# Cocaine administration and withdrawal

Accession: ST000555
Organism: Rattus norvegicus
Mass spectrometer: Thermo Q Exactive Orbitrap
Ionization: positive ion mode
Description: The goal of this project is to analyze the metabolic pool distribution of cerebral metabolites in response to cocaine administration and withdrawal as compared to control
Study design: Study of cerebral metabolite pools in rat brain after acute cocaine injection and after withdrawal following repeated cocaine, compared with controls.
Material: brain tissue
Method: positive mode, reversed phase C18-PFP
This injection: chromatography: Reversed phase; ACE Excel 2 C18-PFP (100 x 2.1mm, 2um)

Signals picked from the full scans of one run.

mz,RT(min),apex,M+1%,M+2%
738.4,5.77,1.4e6,39,12
743.7,5.77,1.4e5,51,-
300.2,5.79,1.5e5,-,-
160.9,5.85,1.7e5,-,-
815.7,5.85,1.6e5,-,-
810.4,5.87,3.1e5,55,15
414.4,5.87,2.4e5,15,24
608.4,5.87,1.6e5,-,-
391.1,5.89,4.0e5,29,18
900.7,5.89,1.9e5,59,-
413.3,5.89,1.6e5,-,-
716.4,5.89,1.4e5,42,-
371.1,5.89,1.3e5,31,-
376.1,5.90,1.1e6,25,-
381.4,5.90,3.3e5,21,7
738.8,5.91,5.5e5,-,-
388.1,5.91,2.8e5,26,-
740.2,5.91,1.6e5,19,-
375.5,5.91,1.4e5,-,-
359.2,5.91,1.3e5,-,-
96.8,5.96,2.0e5,-,-
417.4,5.97,3.0e5,31,-
453.9,5.98,2.8e5,-,-
806.7,5.98,6.7e6,32,8
811.0,5.98,5.2e6,45,11
411.8,5.98,1.0e6,20,-
265.0,5.98,2.6e5,13,-
185.1,5.98,2.6e5,-,-
410.6,5.98,2.5e5,-,-
153.2,5.98,2.5e5,-,-
802.2,5.98,2.0e5,-,-
627.1,5.98,1.8e5,-,-
826.8,5.98,1.4e5,-,-
805.3,5.99,2.5e7,-,-
395.1,5.99,1.3e7,22,3
623.5,5.99,6.6e6,-,-
624.5,5.99,5.2e6,-,-
625.6,5.99,4.3e6,-,-
818.8,5.99,8.0e5,43,9
410.9,5.99,4.7e5,-,-
